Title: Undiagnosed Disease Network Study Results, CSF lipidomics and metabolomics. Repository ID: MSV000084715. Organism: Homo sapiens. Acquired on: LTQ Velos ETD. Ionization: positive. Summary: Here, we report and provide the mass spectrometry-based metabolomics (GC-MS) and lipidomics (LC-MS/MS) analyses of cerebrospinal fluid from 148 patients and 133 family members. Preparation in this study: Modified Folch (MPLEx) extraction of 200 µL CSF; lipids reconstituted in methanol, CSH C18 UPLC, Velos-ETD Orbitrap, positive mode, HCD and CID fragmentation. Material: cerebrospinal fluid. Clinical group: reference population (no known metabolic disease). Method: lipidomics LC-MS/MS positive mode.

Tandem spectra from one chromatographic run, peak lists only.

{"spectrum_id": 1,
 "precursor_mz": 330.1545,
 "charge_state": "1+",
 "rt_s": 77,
 "peaks": [[134.0235,11],[145.1320,49],[186.1025,100],[207.2276,25],[210.9807,14],[213.1315,16],[219.0687,12],[245.0210,23],[253.1945,11],[255.2823,17],[258.0732,22],[270.0471,36],[270.9614,44],[271.9488,21],[289.0385,12],[293.9973,30],[312.2208,54],[313.3132,33]]}

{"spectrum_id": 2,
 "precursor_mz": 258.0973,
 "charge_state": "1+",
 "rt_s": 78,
 "peaks": [[162.1629,8],[168.0085,12],[173.0416,21],[178.1889,12],[186.1187,18],[198.0551,52],[199.0217,8],[200.1236,21],[201.0058,11],[216.1496,64],[216.9984,37],[220.1632,16],[222.2429,11],[229.1268,7],[235.0736,14],[238.9492,23],[240.1913,33],[241.2505,100]]}

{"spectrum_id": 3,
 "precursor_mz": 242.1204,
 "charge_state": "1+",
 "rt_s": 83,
 "peaks": [[80.9639,49],[97.1133,4],[105.9910,14],[118.0250,8],[128.1661,9],[145.0435,8],[157.0169,3],[182.1033,75],[183.0037,19],[198.0403,14],[200.0019,24],[201.0790,26],[205.7877,6],[207.2370,6],[209.2161,6],[214.0797,11],[219.0565,6],[224.0997,100]]}

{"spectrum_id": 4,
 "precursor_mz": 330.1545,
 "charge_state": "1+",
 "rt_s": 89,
 "peaks": [[145.1719,37],[186.1663,100],[228.2141,18],[238.2520,25],[245.0004,44],[253.9676,17],[255.2926,21],[256.2582,32],[258.0891,31],[270.1526,26],[271.0092,25],[272.3203,41],[285.9471,15],[288.9904,19],[294.0921,20],[311.2308,20],[312.1985,77],[313.1832,64]]}

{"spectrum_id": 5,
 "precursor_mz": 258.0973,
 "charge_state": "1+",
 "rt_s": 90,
 "peaks": [[97.0057,8],[183.1413,15],[184.1371,10],[186.0332,8],[197.9777,26],[199.0507,19],[200.0553,11],[201.7682,6],[212.9724,7],[215.9404,13],[216.9292,21],[223.1612,24],[228.1262,13],[229.2880,7],[239.0486,6],[240.1538,93],[241.2630,100],[244.2877,8]]}

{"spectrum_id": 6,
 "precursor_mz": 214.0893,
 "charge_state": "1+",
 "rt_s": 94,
 "peaks": [[93.0687,30],[94.1153,12],[108.0954,9],[114.1159,7],[132.0440,11],[152.1214,15],[154.1087,30],[155.1751,13],[157.9829,22],[168.0928,32],[169.1807,21],[171.2234,7],[172.1029,6],[173.1159,64],[178.1694,33],[179.0810,20],[196.1679,100],[197.1726,56]]}

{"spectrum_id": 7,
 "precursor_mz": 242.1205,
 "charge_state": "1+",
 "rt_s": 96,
 "peaks": [[107.1443,15],[156.0849,11],[182.1046,100],[183.1189,16],[184.1997,57],[185.0062,13],[188.1751,8],[194.0324,23],[196.1963,14],[197.2298,12],[199.0277,7],[199.8288,34],[200.9915,30],[206.1952,8],[207.2081,20],[219.1700,9],[224.1088,55],[224.9966,36]]}

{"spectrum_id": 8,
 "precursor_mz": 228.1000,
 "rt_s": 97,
 "peaks": [[99.0941,14],[109.1051,15],[115.0507,12],[146.1187,3],[164.9069,31],[168.1975,6],[169.1309,30],[170.1956,9],[175.1587,80],[185.2185,6],[186.0503,4],[187.1656,16],[189.0167,4],[192.0332,6],[193.2466,100],[210.1773,83],[211.1401,69],[219.8756,3]]}

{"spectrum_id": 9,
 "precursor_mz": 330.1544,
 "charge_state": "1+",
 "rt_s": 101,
 "peaks": [[186.1531,92],[207.1274,36],[226.9621,10],[238.2002,17],[244.0754,14],[244.9102,19],[256.1757,16],[258.1386,18],[269.9644,28],[270.9463,14],[272.0728,37],[272.9669,27],[284.9298,13],[294.0814,34],[294.9737,18],[311.2371,18],[312.2457,58],[313.2341,100]]}

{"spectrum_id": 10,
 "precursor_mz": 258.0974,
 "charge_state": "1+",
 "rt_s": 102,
 "peaks": [[109.1427,35],[125.9455,7],[177.0096,7],[187.9221,7],[190.2189,12],[195.1029,12],[199.0992,22],[200.0590,26],[210.0854,8],[217.0170,28],[222.1521,14],[223.0514,9],[224.1364,11],[235.0218,9],[239.2488,31],[240.0959,54],[241.2200,100],[249.9137,40]]}

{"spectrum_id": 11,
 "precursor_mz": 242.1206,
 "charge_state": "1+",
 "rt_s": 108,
 "peaks": [[106.0985,8],[138.0712,22],[165.0982,7],[169.1426,5],[171.0676,12],[177.9817,5],[182.0231,62],[197.9798,29],[200.1746,24],[201.0738,21],[212.1167,13],[224.1621,100],[225.1325,43],[232.8901,6]]}

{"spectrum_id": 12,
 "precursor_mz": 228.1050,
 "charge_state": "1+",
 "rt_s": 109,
 "peaks": [[95.1302,8],[109.0372,10],[125.1310,9],[139.0850,7],[142.1086,5],[151.0983,4],[152.1474,6],[165.9448,5],[170.0701,29],[182.2094,18],[182.9955,8],[186.1723,13],[186.9513,22],[193.2209,100],[208.2597,8],[209.2251,8],[210.1316,78],[211.9893,8]]}

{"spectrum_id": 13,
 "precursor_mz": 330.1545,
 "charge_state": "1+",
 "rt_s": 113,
 "peaks": [[145.1276,41],[186.0769,100],[207.1227,18],[237.2621,11],[238.2925,14],[244.9286,13],[253.0881,15],[254.0789,13],[258.1929,11],[269.8719,39],[270.9044,35],[272.1536,17],[294.1823,23],[295.1456,9],[304.9363,10],[311.2509,22],[312.1647,50],[313.1617,55]]}

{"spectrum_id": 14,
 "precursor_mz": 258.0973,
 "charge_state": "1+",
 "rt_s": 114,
 "peaks": [[58.9792,19],[112.1355,24],[123.0834,30],[124.0854,23],[159.1759,32],[167.9961,53],[185.1643,20],[186.0533,14],[197.1915,54],[200.9205,15],[211.2195,19],[212.0403,16],[214.1750,21],[215.0931,31],[216.9851,63],[220.1707,46],[239.2175,35],[240.3003,100]]}

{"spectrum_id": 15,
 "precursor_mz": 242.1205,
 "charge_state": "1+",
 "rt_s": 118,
 "peaks": [[57.9975,8],[81.0662,17],[82.9701,13],[109.1393,18],[139.0805,6],[155.9650,18],[164.9754,8],[182.1682,46],[183.1400,13],[185.0274,4],[186.0974,4],[198.0700,19],[200.9114,8],[213.9187,2],[224.1328,100],[232.8758,4]]}

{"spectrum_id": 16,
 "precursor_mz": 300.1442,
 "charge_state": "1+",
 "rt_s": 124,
 "peaks": [[106.1162,10],[118.9630,20],[167.9794,10],[212.2443,11],[214.9407,30],[240.0455,16],[240.8750,12],[242.1189,27],[243.1875,25],[247.0258,16],[255.2628,12],[255.9958,10],[258.0788,11],[258.9878,15],[263.9617,14],[265.1472,14],[282.1630,79],[283.2163,100]]}

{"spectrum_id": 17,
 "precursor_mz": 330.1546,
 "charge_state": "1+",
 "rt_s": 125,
 "peaks": [[145.1587,32],[186.0270,100],[207.1205,29],[227.1776,10],[245.0093,13],[258.2935,23],[263.1440,12],[267.1555,17],[268.1927,12],[270.1548,52],[271.0793,12],[272.3192,11],[273.1499,10],[274.1580,9],[294.0170,20],[312.3196,73],[313.2139,43],[320.9810,13]]}

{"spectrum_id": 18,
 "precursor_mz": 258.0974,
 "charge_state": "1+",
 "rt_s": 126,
 "peaks": [[110.9420,10],[145.1706,10],[158.9896,18],[186.1606,29],[195.0238,14],[198.0646,16],[198.9987,15],[200.1382,22],[211.0077,12],[213.9214,6],[215.1243,24],[215.9489,20],[216.9437,42],[223.1221,10],[226.1765,8],[231.9004,9],[240.1161,65],[241.2382,100]]}

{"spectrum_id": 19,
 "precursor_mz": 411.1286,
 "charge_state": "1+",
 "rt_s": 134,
 "peaks": [[105.0468,3],[105.1002,3],[122.9308,3],[127.0152,27],[143.8981,3],[196.9668,4],[197.0570,16],[226.9468,3],[227.0677,100],[251.1129,3],[269.2651,3],[306.6727,3],[353.0754,14],[368.2291,13],[387.4481,3]]}

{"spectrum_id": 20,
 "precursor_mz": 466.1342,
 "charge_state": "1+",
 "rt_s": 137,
 "peaks": [[114.0660,100],[127.0153,17],[179.0468,2],[197.0574,9],[227.0679,58],[353.0762,8]]}

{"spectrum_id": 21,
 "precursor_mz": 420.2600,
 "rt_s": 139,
 "peaks": [[102.0584,100],[113.9768,91],[123.0538,8],[128.1336,4],[184.0991,31],[219.0089,19],[280.0827,8],[305.9624,4],[306.9804,41],[320.1251,51],[341.1567,4],[364.2108,3],[402.2263,4]]}

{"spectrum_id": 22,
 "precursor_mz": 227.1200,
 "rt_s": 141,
 "peaks": [[101.0594,4],[114.0660,45],[127.0153,100],[179.0465,3],[210.1850,8]]}

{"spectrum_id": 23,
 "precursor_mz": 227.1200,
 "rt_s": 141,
 "peaks": [[114.0611,100],[127.0240,14],[209.1573,8],[210.1840,18]]}

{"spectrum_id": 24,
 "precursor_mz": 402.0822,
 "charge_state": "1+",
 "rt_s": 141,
 "peaks": [[113.9975,100],[202.1116,5],[289.0297,4],[302.0574,3],[367.1829,5],[383.2657,4],[384.2483,10],[385.1532,55],[393.0595,4]]}

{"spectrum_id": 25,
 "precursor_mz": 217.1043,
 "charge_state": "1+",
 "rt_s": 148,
 "peaks": [[95.1150,26],[102.0982,14],[127.0929,11],[133.1007,12],[135.1063,14],[143.0716,33],[152.1027,13],[153.1407,25],[155.1232,26],[173.1228,62],[175.1660,12],[176.0763,13],[181.2095,13],[185.1636,22],[189.1392,14],[197.8658,30],[199.1044,100],[200.0560,11]]}

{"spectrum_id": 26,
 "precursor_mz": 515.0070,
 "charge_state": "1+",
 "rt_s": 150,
 "peaks": [[104.9921,33],[186.9954,100],[268.9984,50]]}

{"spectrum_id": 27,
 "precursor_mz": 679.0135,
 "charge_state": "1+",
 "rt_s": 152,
 "peaks": [[104.9920,11],[186.9953,47],[268.9983,100]]}

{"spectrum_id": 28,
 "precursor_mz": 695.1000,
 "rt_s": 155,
 "peaks": [[128.9537,3],[175.9575,3],[186.9950,5],[208.0655,2],[209.8734,2],[226.9878,26],[241.0035,8],[268.9982,22],[284.9790,3],[285.2841,2],[308.9829,2],[313.9156,2],[343.0315,100],[375.0574,71],[390.9934,7],[484.5309,2],[493.1112,6],[512.7352,2]]}

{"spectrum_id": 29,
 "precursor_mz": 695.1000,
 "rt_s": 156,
 "peaks": [[343.0082,100],[375.0288,83],[530.9827,14],[613.1008,10],[635.1298,4],[636.9730,27],[650.9050,28],[677.4583,2]]}

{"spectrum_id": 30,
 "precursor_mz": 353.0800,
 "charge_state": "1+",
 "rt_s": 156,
 "peaks": [[101.0595,3],[127.0153,100],[179.0468,17],[197.0573,14],[227.0679,62],[292.1992,3]]}

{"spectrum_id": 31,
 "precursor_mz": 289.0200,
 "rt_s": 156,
 "peaks": [[83.0689,35],[113.0352,29],[127.0586,10],[147.1491,14],[156.1788,7],[159.0424,38],[165.1843,10],[177.0194,45],[207.0318,13],[214.1831,6],[225.0582,12],[229.1038,10],[243.2733,8],[246.1457,6],[256.2338,8],[257.1569,100],[259.0731,6],[271.2286,10]]}

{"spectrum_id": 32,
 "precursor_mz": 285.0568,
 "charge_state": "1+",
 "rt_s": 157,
 "peaks": [[104.9920,87],[215.0579,7],[225.0356,100]]}

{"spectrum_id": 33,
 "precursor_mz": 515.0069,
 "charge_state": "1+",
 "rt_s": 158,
 "peaks": [[104.9920,33],[186.9953,100],[268.9983,48]]}

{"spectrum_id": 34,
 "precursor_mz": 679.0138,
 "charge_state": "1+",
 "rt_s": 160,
 "peaks": [[104.9919,10],[186.9952,46],[268.9981,100]]}

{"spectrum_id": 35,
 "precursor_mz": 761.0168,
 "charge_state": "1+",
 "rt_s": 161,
 "peaks": [[432.9301,4],[514.9437,15],[595.4010,2],[596.9131,100],[678.9240,45]]}

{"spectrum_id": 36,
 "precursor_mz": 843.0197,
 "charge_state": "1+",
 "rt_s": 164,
 "peaks": [[514.9506,21],[597.0341,7],[677.4910,3],[678.9484,100],[760.9800,39]]}

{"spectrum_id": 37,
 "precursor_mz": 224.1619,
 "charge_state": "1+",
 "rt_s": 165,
 "peaks": [[164.0166,8],[168.2098,22],[178.1177,5],[205.1518,43],[206.1469,100],[207.1304,58]]}

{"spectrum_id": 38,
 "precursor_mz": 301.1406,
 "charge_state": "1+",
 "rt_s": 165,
 "peaks": [[189.1600,13],[195.2122,14],[205.1758,12],[213.1321,22],[219.1349,70],[226.2503,18],[227.1582,19],[241.1679,83],[245.1528,28],[255.1146,28],[257.2591,20],[258.0390,13],[265.2385,14],[268.1495,23],[269.1753,63],[282.2834,22],[283.2448,100],[284.1184,40]]}

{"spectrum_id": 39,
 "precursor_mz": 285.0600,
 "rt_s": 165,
 "peaks": [[104.9920,85],[120.9868,2],[123.0412,2],[197.0788,4],[215.0579,6],[225.0356,100]]}

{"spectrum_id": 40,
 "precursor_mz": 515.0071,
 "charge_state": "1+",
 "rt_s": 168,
 "peaks": [[104.9920,33],[128.9537,2],[186.9952,100],[268.9982,46]]}

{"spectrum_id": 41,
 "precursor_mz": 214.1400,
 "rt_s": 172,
 "peaks": [[126.0906,2],[150.1081,3],[151.0803,100],[152.0031,4],[158.0787,12],[168.2170,11],[182.0501,3],[185.2019,7],[186.1510,3],[196.1221,19],[197.2316,15],[198.0995,2]]}

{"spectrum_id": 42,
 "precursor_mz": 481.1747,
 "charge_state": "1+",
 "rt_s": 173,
 "peaks": [[151.0156,3],[181.0261,28],[189.0311,16],[195.0418,12],[245.0938,44],[313.1199,3],[369.0502,12],[369.1818,2],[425.1123,100],[481.1751,25]]}

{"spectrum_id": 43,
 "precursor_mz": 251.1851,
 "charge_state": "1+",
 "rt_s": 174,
 "peaks": [[58.9741,38],[101.1095,5],[115.0978,3],[117.0373,100],[123.1486,3],[135.0882,12],[175.1195,74],[191.1066,4],[193.1677,17],[205.1865,4],[209.1627,4],[215.1864,4],[219.0060,2],[233.1636,39]]}

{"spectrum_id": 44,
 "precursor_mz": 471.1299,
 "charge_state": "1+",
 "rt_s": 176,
 "peaks": [[202.1403,50],[227.1461,5],[282.9328,5],[295.2864,5],[345.2282,7],[371.2882,5],[381.2199,5],[389.1958,6],[410.3920,5],[411.2394,12],[412.3539,7],[413.2940,14],[428.2773,22],[435.3056,8],[439.2593,17],[452.2160,77],[453.2958,100],[454.3074,20]]}

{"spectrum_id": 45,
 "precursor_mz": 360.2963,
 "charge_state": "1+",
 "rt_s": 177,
 "peaks": [[102.0906,4],[128.9533,13],[146.1179,11],[150.0639,4],[173.1552,4],[192.0656,6],[193.0732,8],[210.1852,42],[216.1327,16],[217.1382,7],[227.2115,100],[270.2168,17],[285.2480,5],[290.1536,19],[304.1225,5],[322.2112,6],[355.8324,4],[360.2959,5]]}

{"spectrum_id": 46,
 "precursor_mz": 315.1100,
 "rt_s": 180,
 "peaks": [[102.0787,100],[115.0823,6],[123.1403,46],[131.0719,4],[176.1394,23],[184.2222,28],[214.1905,15],[216.1718,70],[246.1679,2],[253.2266,5],[255.1581,21],[258.2573,3],[260.1867,14],[269.2712,6]]}

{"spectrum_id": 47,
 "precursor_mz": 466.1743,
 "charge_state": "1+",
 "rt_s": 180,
 "peaks": [[337.0232,21],[393.0857,100],[449.1469,8],[466.1792,5]]}

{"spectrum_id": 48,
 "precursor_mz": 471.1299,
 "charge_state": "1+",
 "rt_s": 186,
 "peaks": [[227.0919,13],[294.2359,7],[296.2437,5],[345.1894,16],[369.1997,5],[370.2549,10],[373.3149,7],[389.1684,5],[410.2848,6],[411.2889,7],[412.1849,10],[413.3673,12],[415.2107,6],[428.3390,7],[439.2411,10],[452.2832,69],[453.3138,100],[454.3260,19]]}

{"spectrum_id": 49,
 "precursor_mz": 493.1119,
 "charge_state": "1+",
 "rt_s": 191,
 "peaks": [[285.2048,18],[391.0984,98],[407.1595,15],[432.2425,31],[433.0754,47],[434.1452,24],[435.1398,49],[436.1118,78],[437.1095,46],[447.3512,15],[449.1725,31],[450.1567,40],[451.0729,25],[457.2609,28],[461.2059,22],[474.2461,40],[475.2166,100],[476.1814,20]]}

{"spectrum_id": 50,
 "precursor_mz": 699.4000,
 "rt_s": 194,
 "peaks": [[159.0244,3],[202.0441,31],[216.0543,54],[242.0506,3],[284.1155,81],[298.1292,79],[367.2633,3],[385.1955,3],[402.1666,28],[416.1877,25],[459.1700,3],[485.2587,87],[499.3571,91],[524.3266,4],[567.2990,31],[581.3227,41],[599.3464,100],[681.3306,4]]}

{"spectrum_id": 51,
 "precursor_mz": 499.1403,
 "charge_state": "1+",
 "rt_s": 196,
 "peaks": [[189.0310,22],[198.9921,18],[213.0079,7],[245.0937,30],[387.0159,31],[443.0783,100],[499.1406,10]]}

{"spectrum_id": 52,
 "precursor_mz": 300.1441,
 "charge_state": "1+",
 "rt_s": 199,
 "peaks": [[86.1218,18],[114.1309,12],[169.0679,6],[184.2079,7],[194.0945,8],[225.0592,6],[230.2387,6],[240.1102,17],[241.1190,30],[242.2395,9],[258.1535,6],[264.2777,8],[265.2581,6],[268.1833,29],[272.2013,10],[281.2460,18],[282.1577,88],[283.1567,100]]}

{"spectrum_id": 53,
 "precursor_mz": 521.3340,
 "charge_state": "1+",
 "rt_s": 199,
 "peaks": [[102.0911,4],[302.1972,2],[485.3583,100]]}

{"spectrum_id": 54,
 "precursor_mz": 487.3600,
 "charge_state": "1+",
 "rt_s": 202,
 "peaks": [[102.1317,25],[103.1041,7],[123.0973,3],[128.1084,4],[184.2073,62],[185.1490,46],[186.1858,2],[302.2282,74],[303.1830,100],[304.1176,11],[346.1887,2],[385.2480,7],[386.2425,25],[387.3070,3],[424.3464,2],[425.2948,19],[426.3091,3],[468.3254,3]]}

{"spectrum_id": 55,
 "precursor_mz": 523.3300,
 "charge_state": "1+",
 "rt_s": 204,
 "peaks": [[152.1721,4],[157.9517,4],[206.0200,7],[212.9570,5],[296.9419,5],[298.0969,4],[394.0424,6],[427.5171,5],[450.1087,27],[463.1656,11],[466.4384,5],[481.1911,5],[485.3579,100],[487.3660,17],[506.1740,10]]}

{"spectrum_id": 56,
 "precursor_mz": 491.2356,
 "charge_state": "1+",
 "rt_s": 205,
 "peaks": [[393.0535,20],[417.1357,3],[435.0925,49],[436.2444,2],[449.0821,100],[472.3416,2],[473.2099,4],[474.1287,3]]}

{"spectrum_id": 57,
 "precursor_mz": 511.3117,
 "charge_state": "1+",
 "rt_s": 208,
 "peaks": [[141.0640,6],[159.0765,100],[193.1231,10],[216.1252,5],[369.6519,6],[394.8456,5],[426.9122,6],[435.2523,8],[498.0710,5]]}

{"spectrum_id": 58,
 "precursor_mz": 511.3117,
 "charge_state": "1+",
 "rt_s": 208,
 "peaks": [[158.9893,12],[202.0406,3],[221.1770,4],[410.2752,4],[425.4645,3],[435.2168,43],[450.4808,4],[451.3144,13],[452.4619,16],[453.2550,100],[454.2568,3],[455.1673,16],[465.3069,3],[475.3015,16],[479.1386,6],[493.2802,31],[494.2597,9],[502.9047,7]]}

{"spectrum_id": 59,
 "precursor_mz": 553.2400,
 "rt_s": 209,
 "peaks": [[92.0051,3],[157.1728,4],[195.0415,9],[251.1131,3],[268.2732,3],[347.4232,3],[369.1822,6],[439.1285,36],[495.1906,100],[516.7426,4],[529.9655,3],[548.8623,4],[553.2432,13]]}

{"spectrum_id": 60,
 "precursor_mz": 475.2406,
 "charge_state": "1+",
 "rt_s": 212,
 "peaks": [[184.1880,13],[185.1756,3],[198.1535,17],[199.1440,3],[269.2031,2],[317.1654,4],[334.2102,14],[335.2629,3],[374.2478,100],[375.2200,30],[415.1542,3],[417.2186,6],[418.1553,7],[419.1608,15],[432.2877,4],[456.4158,4],[457.3469,8],[458.1810,4]]}

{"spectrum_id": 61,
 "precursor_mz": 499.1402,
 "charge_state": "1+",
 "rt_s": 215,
 "peaks": [[189.0311,24],[198.9921,20],[245.0937,34],[387.0160,30],[443.0784,100],[499.1401,8]]}

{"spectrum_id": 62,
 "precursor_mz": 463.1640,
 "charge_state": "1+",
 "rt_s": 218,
 "peaks": [[147.1169,2],[177.0312,2],[275.0080,18],[351.0395,33],[407.1018,100],[463.1644,18]]}

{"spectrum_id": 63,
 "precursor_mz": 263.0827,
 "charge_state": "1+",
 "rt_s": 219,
 "peaks": [[105.0513,15],[123.1213,13],[139.1107,7],[147.0692,6],[149.1510,5],[161.2045,6],[165.1139,11],[181.2050,5],[199.1279,7],[203.0583,13],[207.1247,20],[217.2725,7],[221.2122,9],[227.1599,13],[231.2109,11],[235.1205,10],[245.1418,100],[263.0799,29]]}

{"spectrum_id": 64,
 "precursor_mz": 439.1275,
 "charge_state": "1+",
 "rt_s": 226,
 "peaks": [[127.0155,8],[165.0311,10],[175.0155,3],[179.0468,7],[189.0311,5],[195.0418,79],[209.0574,4],[227.0469,8],[239.0466,2],[245.0939,4],[257.0574,4],[283.1094,11],[313.1198,100],[383.0657,7],[439.1284,69]]}

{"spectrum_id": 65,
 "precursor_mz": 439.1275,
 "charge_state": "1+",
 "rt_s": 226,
 "peaks": [[165.1209,3],[179.0635,2],[195.0121,67],[209.0542,2],[283.0487,8],[313.0851,100],[383.0784,31],[421.1210,3]]}

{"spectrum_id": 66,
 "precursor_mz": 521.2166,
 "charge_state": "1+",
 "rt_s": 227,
 "peaks": [[237.2451,8],[293.2335,6],[318.3787,8],[421.4796,8],[447.3595,9],[453.3129,100],[454.2534,7],[458.2047,8],[461.1803,30],[462.7680,8],[463.5171,7],[473.3631,9],[475.2779,6],[485.3875,19],[486.4061,7],[498.2423,16],[503.1746,92],[504.2367,37]]}

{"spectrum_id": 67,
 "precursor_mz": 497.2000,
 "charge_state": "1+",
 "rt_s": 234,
 "peaks": [[127.0153,11],[179.0467,8],[181.0259,27],[182.0294,10],[195.0416,71],[196.0449,34],[197.0459,21],[284.1122,11],[313.1197,18],[314.1230,36],[315.1254,21],[369.1824,21],[370.1855,63],[371.1882,53],[439.1280,19],[440.1313,92],[441.1330,100],[497.1962,86]]}

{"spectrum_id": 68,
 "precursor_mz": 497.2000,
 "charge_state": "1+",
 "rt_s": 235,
 "peaks": [[195.0682,4],[369.1850,3],[370.1664,10],[371.1691,5],[419.1538,4],[439.2943,26],[440.1952,100],[441.0594,66],[465.1127,2]]}

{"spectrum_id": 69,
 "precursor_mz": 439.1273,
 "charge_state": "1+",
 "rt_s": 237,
 "peaks": [[165.0722,3],[179.0352,2],[195.0086,82],[209.0670,2],[259.1342,2],[283.0937,7],[313.0944,100],[383.0261,38],[421.1465,2],[439.1223,30]]}

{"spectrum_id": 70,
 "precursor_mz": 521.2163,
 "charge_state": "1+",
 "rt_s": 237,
 "peaks": [[109.1012,100],[121.1016,84],[126.8901,80],[211.2045,88],[232.8843,60],[240.9137,79],[254.2880,68],[281.8678,75],[324.9644,70],[331.3983,80],[361.8007,68],[386.7776,81],[510.5305,68]]}

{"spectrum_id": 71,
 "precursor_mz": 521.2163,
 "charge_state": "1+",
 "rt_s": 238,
 "peaks": [[211.2086,8],[313.3770,10],[322.1649,6],[349.2751,6],[387.1722,10],[409.2329,10],[453.2793,100],[461.1651,12],[463.2190,23],[465.0734,13],[477.4379,10],[483.2557,14],[485.2475,16],[489.3628,7],[502.5374,22],[503.2752,71],[504.3344,41],[512.4941,22]]}

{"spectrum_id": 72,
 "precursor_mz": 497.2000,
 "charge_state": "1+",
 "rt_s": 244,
 "peaks": [[127.0153,10],[179.0466,8],[181.0259,27],[182.0294,9],[195.0416,66],[196.0450,32],[197.0461,18],[284.1123,11],[313.1198,16],[314.1232,34],[315.1253,18],[369.1822,20],[370.1855,66],[371.1879,42],[439.1275,21],[440.1314,100],[441.1333,86],[497.1961,72]]}

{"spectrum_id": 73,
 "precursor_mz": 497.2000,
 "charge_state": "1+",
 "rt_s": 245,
 "peaks": [[195.0538,3],[369.2090,2],[370.2165,11],[371.2147,4],[419.2160,3],[439.3163,27],[440.1803,100],[441.0856,52],[497.1956,3]]}

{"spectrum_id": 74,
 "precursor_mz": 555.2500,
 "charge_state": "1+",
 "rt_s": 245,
 "peaks": [[91.0542,9],[141.9220,8],[148.8125,8],[204.9868,9],[239.0470,34],[252.0778,8],[312.1713,9],[312.2502,10],[317.9177,10],[326.1873,11],[416.1534,10],[423.0003,100],[475.7692,9],[499.0316,37],[509.1019,10],[515.6958,10]]}
